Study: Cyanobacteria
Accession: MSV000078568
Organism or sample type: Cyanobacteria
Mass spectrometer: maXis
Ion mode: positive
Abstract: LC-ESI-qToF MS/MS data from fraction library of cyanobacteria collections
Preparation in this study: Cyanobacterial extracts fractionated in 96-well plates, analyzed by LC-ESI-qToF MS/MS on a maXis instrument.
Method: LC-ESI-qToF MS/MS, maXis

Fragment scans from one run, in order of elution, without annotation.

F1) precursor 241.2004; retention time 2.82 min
MZ	height
123.1169	9
125.0207	1
140.1433	5
152.9475	1
154.0275	1
162.9735	8
164.9702	1
180.9830	4
181.9939	1
183.9623	1
192.9536	1
196.1406	1
200.0962	1
213.0851	1
221.1586	1
233.9169	1
239.1679	1
241.2034	100

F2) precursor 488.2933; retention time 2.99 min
MZ	height
128.0475	3
165.0493	3
193.1111	3
195.1271	2
214.9892	2
217.0809	2
263.1376	5
281.2044	3
289.9965	2
332.9330	2
383.9361	2
411.0825	3
413.2656	13
416.2924	2
451.8806	2
452.2996	4
470.2848	2
488.2994	100

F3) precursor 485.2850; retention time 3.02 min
MZ	height
179.9674	23
239.1820	21
249.9193	26
289.1433	24
338.2750	25
363.4430	22
393.7797	26
398.8831	21
401.2239	21
406.0583	25
412.2843	40
413.2631	63
421.1149	25
449.3203	28
467.2450	23
470.2844	68
478.5369	24
485.2873	100

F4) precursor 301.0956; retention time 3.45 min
MZ	height
96.0203	8
109.1053	8
116.9825	8
174.0520	9
196.0403	8
200.0512	8
221.1249	8
225.1067	8
236.0985	10
240.9388	10
257.2437	8
267.0525	8
270.8912	9
279.9312	8
283.1207	8
292.0034	9
299.1031	100
301.0983	31

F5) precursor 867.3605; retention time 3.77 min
MZ	height
296.8768	6
310.2475	5
320.9321	6
410.4576	5
437.1947	5
438.1943	5
438.7854	5
453.0736	5
453.1685	100
454.1686	37
455.1699	26
456.1545	6
676.1753	5
679.9276	5
749.3464	5
749.6951	5
776.8077	6
823.8004	5

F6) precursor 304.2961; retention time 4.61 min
MZ	height
135.8959	6
138.0974	6
181.1037	8
193.0806	6
196.9383	8
212.2489	7
213.2359	7
218.9322	6
238.0502	7
245.8952	6
255.8915	7
260.9467	7
263.0697	6
270.9071	5
274.9019	7
283.0161	6
283.1668	7
304.2993	100

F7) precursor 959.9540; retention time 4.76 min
MZ	height
122.0544	64
327.1917	60
371.1790	60
412.1898	60
416.8214	100
673.8388	62
713.7827	68
729.1575	64
745.3372	67
818.6794	82
858.7773	62
875.7514	60
888.8046	63
893.2307	63
907.7738	66
913.6600	60
917.7073	60
924.7268	62

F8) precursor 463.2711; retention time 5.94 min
MZ	height
204.0994	5
213.1283	5
287.8412	5
289.2206	6
326.0757	6
332.3048	6
397.9288	6
403.2708	5
411.3041	6
414.3856	6
416.6860	5
426.9666	6
434.8619	5
452.2917	6
460.2705	7
460.7710	6
461.2694	5
463.2767	100

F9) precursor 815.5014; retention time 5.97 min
MZ	height
153.0703	5
204.0654	7
345.1914	6
366.7776	7
499.3293	5
514.7909	5
600.7318	6
621.7125	5
671.7308	6
697.5286	6
701.7666	5
717.6625	5
722.7046	5
750.1791	5
753.6775	6
759.2830	6
811.5517	7
815.5097	100

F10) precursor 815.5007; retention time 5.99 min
MZ	height
243.9362	79
304.1461	78
444.2652	78
489.8045	76
531.2820	88
665.8379	76
675.7299	74
697.2769	83
700.8767	72
709.0832	78
714.6856	74
715.6650	88
723.3206	79
729.4088	85
740.0529	78
744.2984	100
776.4411	79
782.6426	76

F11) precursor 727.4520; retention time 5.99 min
MZ	height
158.9652	5
271.1497	4
335.1193	5
337.2578	5
348.2565	4
377.1920	4
413.2606	4
454.1725	4
486.8841	5
507.2640	4
512.5719	4
521.1555	4
536.3034	5
540.2885	4
604.7880	4
644.2151	4
723.9470	4
727.4567	100

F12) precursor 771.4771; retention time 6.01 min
MZ	height
128.9521	2
158.9645	2
214.9191	3
362.9341	2
475.8796	3
544.6549	2
549.5010	3
556.2587	3
575.0458	3
593.1848	2
601.7665	3
636.8804	3
639.2509	3
675.4604	2
697.7337	3
703.7927	3
747.3561	3
771.4860	100

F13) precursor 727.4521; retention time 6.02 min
MZ	height
214.9424	3
311.2610	4
328.2430	4
362.7977	4
392.1890	4
414.2683	3
487.7449	3
492.7422	3
529.8055	4
570.7631	4
600.2783	4
604.0487	3
614.4388	4
616.6609	4
660.7628	3
671.8753	3
690.7172	4
727.4598	100

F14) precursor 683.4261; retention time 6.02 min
MZ	height
129.9871	7
155.0714	4
169.0518	4
228.1295	4
257.1379	4
341.2350	4
359.1901	3
419.2294	4
487.7493	4
588.7721	4
597.3268	4
599.3229	4
622.7800	4
642.7505	4
660.4558	4
675.2483	4
680.3886	4
683.4354	100

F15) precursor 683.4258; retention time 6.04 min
MZ	height
185.0704	4
242.7375	4
287.1393	4
307.1278	4
352.8734	4
395.1546	3
499.7651	3
505.2797	5
529.7183	3
542.8123	3
568.7439	4
586.2729	4
597.3283	5
601.7565	4
644.0883	4
652.0328	4
657.7935	3
683.4341	100

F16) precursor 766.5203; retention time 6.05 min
MZ	height
211.1282	66
288.9161	78
306.2146	76
439.2851	68
478.7798	69
485.0847	66
492.8853	100
560.8523	66
571.4860	85
646.8441	73
674.7362	66
675.7758	81
679.3401	93
684.4543	80
691.1878	78
699.9328	66
704.3259	88
706.4139	68

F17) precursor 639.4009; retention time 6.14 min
MZ	height
113.0233	1
159.9726	1
171.0610	1
186.0794	1
271.1434	1
271.1664	1
295.6880	1
331.3519	1
363.9250	1
419.2215	1
529.4857	1
536.7557	1
553.3000	1
571.0303	1
581.8296	1
590.5612	1
628.6407	1
639.4092	100

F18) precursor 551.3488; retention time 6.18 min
MZ	height
171.0675	2
174.1728	1
185.1088	2
199.0961	3
232.0941	1
288.9167	1
328.9721	2
396.2086	1
405.4651	2
407.0376	2
440.9438	2
465.2453	2
467.9725	2
472.8548	2
479.5172	2
512.7708	2
547.9449	2
551.3565	100

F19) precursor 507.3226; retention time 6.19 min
MZ	height
90.9766	5
112.0416	5
155.0643	5
156.9885	5
216.0941	4
230.1093	6
243.1182	4
255.8888	5
270.2398	4
273.8508	5
336.8636	5
354.8285	5
422.2209	5
436.2379	5
445.8052	5
465.3112	6
469.2392	5
507.3277	100

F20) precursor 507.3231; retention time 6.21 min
MZ	height
49.0293	2
142.0645	2
171.0599	2
216.1030	2
226.9485	2
228.9786	2
243.1232	2
324.9025	2
370.8762	2
390.8904	2
415.6885	2
423.4138	2
434.9001	2
442.8100	2
460.8657	2
489.2770	2
498.7659	2
507.3302	100

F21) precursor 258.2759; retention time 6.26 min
MZ	height
107.0856	8
131.9620	7
160.0455	9
177.1932	7
188.9836	8
198.9211	8
203.0660	8
215.9330	8
217.1719	7
217.2217	9
219.0560	7
225.8657	9
237.0810	9
239.1849	10
240.1462	16
256.2643	20
256.2953	16
258.2785	100

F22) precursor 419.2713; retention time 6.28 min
MZ	height
172.1480	4
197.0249	4
282.9024	4
292.8607	4
298.8688	4
305.1759	3
319.1839	3
330.8662	4
332.8930	3
335.9212	4
347.8517	4
350.8882	4
363.1086	4
367.2696	4
382.3504	4
389.0618	3
389.8945	4
419.2755	100

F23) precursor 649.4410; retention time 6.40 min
MZ	height
226.9618	8
251.0941	8
253.1008	8
348.2491	9
386.1428	8
474.2661	8
545.2872	8
552.2528	8
554.7767	8
570.9585	9
573.8727	8
574.7313	9
585.7243	8
586.1338	11
589.7775	11
623.1232	9
647.1130	8
649.4476	100

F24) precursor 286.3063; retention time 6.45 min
MZ	height
122.0588	43
135.1155	30
151.0264	38
153.1299	31
169.9359	53
215.2028	30
220.9315	80
221.9308	39
224.8920	33
240.1374	34
242.8995	44
242.9243	56
246.8831	37
260.9216	35
266.2468	33
284.1711	47
284.2940	100
284.3392	38

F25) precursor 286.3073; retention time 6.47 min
MZ	height
97.0998	46
158.9321	49
174.0572	51
188.9082	50
193.0504	35
209.1896	38
212.2347	38
215.0653	36
225.1485	53
225.8838	42
226.9290	38
245.9268	38
260.9149	41
266.2822	42
284.1584	75
284.1830	58
284.2967	100
284.3240	77

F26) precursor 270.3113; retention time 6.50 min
MZ	height
100.0759	6
123.1142	6
126.9913	6
128.9501	5
135.0014	5
143.9996	6
154.9230	5
197.0280	5
203.9776	5
214.9136	6
221.9229	5
221.9496	6
226.0155	5
236.9096	5
241.0200	6
242.2514	6
253.2467	5
270.3141	100

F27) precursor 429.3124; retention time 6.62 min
MZ	height
162.0129	21
219.0383	21
225.1633	22
226.9499	100
235.0962	21
235.1237	22
236.9308	29
237.0411	23
273.9163	20
311.3033	24
348.8473	23
359.0545	24
386.8314	21
394.2257	33
397.7903	24
398.2787	21
426.2701	36
426.3709	21

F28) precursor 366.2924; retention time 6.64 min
MZ	height
156.0100	5
158.9644	5
184.7839	5
214.9340	5
218.9678	5
232.9651	6
239.7733	5
266.1848	5
297.7142	5
300.8905	5
307.2400	5
318.8640	5
318.9173	5
319.0844	4
327.2167	5
327.8939	6
351.2152	5
366.2960	100

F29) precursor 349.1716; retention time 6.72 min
MZ	height
135.0513	8
199.1427	8
214.9192	7
232.9283	6
245.9359	9
252.9139	10
258.1283	7
270.3094	7
282.9075	7
306.1974	8
307.1070	7
307.3547	7
310.1911	7
320.8890	7
322.0630	9
347.1468	7
347.1819	7
349.1757	100

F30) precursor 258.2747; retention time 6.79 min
MZ	height
60.0587	43
150.1103	44
155.0865	45
171.0869	48
175.0564	67
176.0822	43
183.0186	57
185.1276	47
187.9410	55
205.1104	54
206.0950	59
215.1995	44
216.9402	44
219.9436	47
220.9928	46
224.2027	46
238.9756	51
256.2597	100

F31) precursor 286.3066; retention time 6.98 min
MZ	height
113.0553	4
127.1463	4
141.1646	4
181.1230	4
182.9167	4
191.1116	3
218.8504	4
220.9341	6
221.9351	3
221.9796	4
232.9290	4
234.9961	4
243.1243	4
248.3082	4
264.7098	3
284.2997	13
284.3318	10
286.3106	100

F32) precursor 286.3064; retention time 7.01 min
MZ	height
156.9837	17
158.1229	22
172.1014	17
175.1462	19
192.1502	20
214.9168	18
220.9358	46
222.9071	18
224.9130	16
234.9777	18
237.1765	16
244.1295	19
256.0483	17
261.9128	16
268.2935	23
269.1809	18
284.2885	27
284.3296	100

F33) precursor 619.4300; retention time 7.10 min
MZ	height
70.9534	82
220.9366	57
226.9559	100
232.1243	70
242.2296	58
254.1405	64
288.9284	85
350.8914	58
362.9194	58
409.1924	62
414.8645	59
486.8975	66
494.4983	69
525.0250	65
525.8462	68
528.3091	65
547.8466	59
575.1371	59

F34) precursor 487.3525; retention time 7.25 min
MZ	height
166.2095	49
254.1369	65
288.9239	62
336.1253	51
342.1951	61
350.8908	100
354.8089	48
365.1479	58
375.8476	49
378.8788	55
407.1169	58
442.1974	51
444.8590	52
454.5156	55
461.7620	52
479.2632	68
480.8898	58
485.2764	71

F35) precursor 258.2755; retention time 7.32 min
MZ	height
145.1024	8
160.0931	8
180.8920	7
185.0515	12
189.1705	7
195.9758	9
197.9646	7
211.9270	9
215.0386	8
215.0736	10
219.1500	9
220.0259	7
225.9312	8
236.9857	7
238.1575	7
241.1926	7
256.2625	7
258.2779	100

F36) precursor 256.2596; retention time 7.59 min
MZ	height
73.0985	5
101.9803	6
111.1227	5
125.9928	6
127.8944	5
131.9597	5
133.1031	5
175.1537	6
175.9264	5
191.1936	5
195.9131	8
201.1729	6
205.0105	7
207.8759	6
222.9260	6
241.2732	6
254.1594	5
256.2634	100

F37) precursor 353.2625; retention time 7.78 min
MZ	height
158.9672	6
169.9435	7
182.9164	6
214.9194	5
215.0361	5
232.9256	6
235.1269	6
242.1553	5
245.0910	6
284.1360	6
303.1847	9
308.1267	6
322.9355	5
324.1384	5
325.8607	5
331.3067	11
339.8728	6
353.2664	100

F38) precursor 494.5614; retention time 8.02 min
MZ	height
158.9708	7
177.0900	7
191.1498	6
220.9344	6
226.9564	6
239.1511	6
254.1501	6
282.8625	8
288.9193	20
305.0182	5
350.8897	6
359.1340	7
401.8300	6
407.8931	8
435.7098	5
460.8908	6
492.8180	6
494.5660	100

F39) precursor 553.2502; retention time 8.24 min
MZ	height
123.0743	9
144.0758	7
165.1234	8
192.1497	8
254.2800	8
296.1567	8
320.8783	10
371.8419	7
402.2486	8
418.8823	8
419.1765	8
420.8791	12
436.8901	8
485.7910	9
505.3203	8
536.5143	9
551.3262	12
553.2565	100

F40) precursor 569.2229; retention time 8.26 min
MZ	height
147.0800	5
158.9696	6
226.9536	15
246.1358	5
294.9452	6
295.9445	5
303.8963	5
371.1515	5
406.9006	5
430.9196	5
435.6763	5
472.3177	6
479.3946	5
480.8032	5
524.5005	5
546.3055	5
547.3713	5
569.2303	100

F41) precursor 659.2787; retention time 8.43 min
MZ	height
183.0592	6
226.9519	7
229.0869	6
236.1230	7
277.1344	7
279.0828	6
368.2817	8
394.7361	6
445.2254	6
458.8380	6
459.8575	7
467.1031	7
474.7653	6
548.3316	6
591.8826	6
629.3997	8
656.3306	7
659.2857	100

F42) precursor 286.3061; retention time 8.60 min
MZ	height
127.8654	31
134.9698	39
153.0018	29
176.0244	28
218.9121	35
220.9381	49
237.9494	24
240.9183	27
245.8833	27
255.1699	48
260.7737	24
263.8780	42
268.2575	35
270.3054	50
284.1799	23
284.2961	100
284.3305	29

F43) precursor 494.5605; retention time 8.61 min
MZ	height
158.9724	5
203.8811	6
220.9322	10
221.1410	6
226.9530	5
242.2826	7
270.3119	5
288.9170	11
311.2407	7
342.2035	5
356.8974	7
399.8420	6
416.7767	5
422.7097	5
424.9058	6
468.7524	5
492.2444	5
494.5658	100

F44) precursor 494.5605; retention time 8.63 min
MZ	height
152.0455	7
155.0370	8
158.9673	6
166.0893	9
179.0208	5
226.9523	10
242.3051	7
298.1574	8
299.1067	6
362.3397	6
370.1479	6
431.1686	6
435.7848	6
438.7480	6
439.0358	5
445.6874	5
486.3753	7
494.5646	100

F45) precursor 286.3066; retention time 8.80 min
MZ	height
58.0489	4
65.0830	5
94.0855	5
108.0805	5
139.0391	4
210.9778	5
217.9202	4
220.9316	17
243.1346	4
247.2671	6
254.1116	5
267.1821	4
268.2944	8
268.9189	5
273.1655	5
284.2582	8
284.2943	73
286.3093	100

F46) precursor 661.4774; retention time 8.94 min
MZ	height
158.0650	49
173.1366	46
225.1244	55
226.9557	52
284.1860	56
301.1428	76
301.2201	100
381.2973	81
382.3038	45
425.8245	52
459.8527	50
469.0661	50
477.7530	49
496.2611	49
581.2914	45
598.7922	50
647.3762	54
653.9304	51

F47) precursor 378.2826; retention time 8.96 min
MZ	height
229.0324	32
267.2702	26
288.9197	25
312.9877	25
313.1971	30
333.9435	41
340.3534	37
375.1345	26
376.2532	34
378.2875	100

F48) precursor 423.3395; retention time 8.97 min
MZ	height
139.1098	8
218.0851	11
226.9469	9
267.2769	9
288.9214	17
296.2050	8
313.2073	8
321.1532	8
323.0929	7
339.2567	9
341.1987	8
365.0649	10
378.2986	11
381.2969	8
385.1698	8
389.3293	8
406.3550	8
423.3436	100

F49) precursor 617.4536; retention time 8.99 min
MZ	height
140.0645	5
166.9907	4
226.9500	18
243.0791	6
255.1219	5
259.1240	4
261.1156	4
263.1230	10
268.1366	5
336.8889	4
381.3084	5
423.3231	5
423.3552	4
438.8187	5
530.8190	4
583.3041	5
583.7272	4
617.4589	100

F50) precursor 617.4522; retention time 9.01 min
MZ	height
226.9531	8
251.1759	7
263.1277	7
295.9409	6
335.2576	6
346.8871	8
354.9028	7
381.2964	12
436.8109	7
441.8754	7
466.4917	8
509.7771	8
532.7231	7
537.7744	9
585.3771	7
615.4408	7
615.8606	7
617.4561	100

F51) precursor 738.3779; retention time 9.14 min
MZ	height
81.9409	8
226.9523	9
346.2573	9
352.8399	7
381.3392	8
382.2999	9
401.3669	7
463.2048	9
475.7886	8
545.2870	7
589.7869	7
654.7856	8
671.7053	8
697.3134	7
723.4648	6
734.6643	7
736.4882	7
738.3817	100

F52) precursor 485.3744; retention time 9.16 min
MZ	height
90.9745	6
219.8048	5
222.9527	7
317.9154	7
341.2206	5
342.1182	6
390.2209	5
441.7000	6
443.2671	4
444.2552	5
482.1069	5
482.3175	5
482.5223	5
483.2808	5
485.3776	100

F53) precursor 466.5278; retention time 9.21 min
MZ	height
135.0506	5
226.9531	3
242.2853	3
330.8053	3
333.1952	3
333.7476	3
342.0267	3
343.2056	3
388.3131	3
405.8058	3
417.4554	3
428.0006	3
436.3793	3
442.2027	3
442.8727	3
466.5345	100

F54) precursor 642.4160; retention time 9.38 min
MZ	height
200.9555	10
265.9572	9
280.1073	8
287.1263	8
305.1812	10
362.9342	9
407.9649	9
479.3594	9
511.5673	10
539.2293	8
540.8204	10
559.1918	9
569.7603	9
596.7239	10
639.9482	11
640.4493	8
640.6290	9
642.4235	100

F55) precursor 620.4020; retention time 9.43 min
MZ	height
158.9677	7
215.1325	7
226.9478	9
292.8985	8
315.7370	8
358.2595	9
360.6935	7
410.8530	8
595.9422	8
604.5965	7
609.4202	8
609.9346	11
616.9261	7
617.4052	9
617.9515	7
618.3484	7
618.4342	18
620.4104	100

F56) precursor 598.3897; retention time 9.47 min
MZ	height
95.0842	6
177.1134	7
203.2415	6
226.9507	11
235.1241	6
326.8739	6
356.8436	7
430.8369	7
509.7272	7
547.4031	6
551.6815	6
562.8683	6
572.7233	6
587.3961	6
595.9221	12
596.0137	6
596.4525	8
598.3926	100

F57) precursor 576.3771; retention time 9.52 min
MZ	height
133.0871	6
158.9649	7
226.9537	14
263.1411	5
298.2844	6
379.4685	8
385.3534	6
441.8927	6
442.8619	7
442.9414	6
542.8317	7
551.3321	8
562.5485	8
565.4175	7
565.8909	6
573.3857	9
574.3889	10
576.3851	100

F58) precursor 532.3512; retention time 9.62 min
MZ	height
190.8940	7
196.1378	6
201.0997	6
226.9495	13
262.9241	6
264.7708	5
307.1527	6
395.7252	7
463.7966	8
466.8062	6
466.8938	6
521.3723	10
521.8679	10
522.8793	6
529.3526	12
529.8887	6
530.5418	9
532.3588	100

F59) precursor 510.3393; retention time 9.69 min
MZ	height
248.1072	8
254.1376	9
256.2551	7
308.9170	10
373.2293	8
378.2098	8
398.2356	7
442.2948	11
451.8010	10
475.6939	8
492.5503	8
495.8008	11
496.5590	8
499.3570	9
499.8597	8
503.3187	9
508.5800	98
510.3443	100

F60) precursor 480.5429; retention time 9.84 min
MZ	height
155.9676	9
264.9198	7
291.1536	10
310.1773	7
346.9023	10
361.1282	7
361.2681	9
364.8215	8
369.1605	8
413.2648	7
422.9587	7
441.2778	8
443.1613	7
444.3118	14
444.7884	7
449.0549	7
478.5192	7
480.5492	100
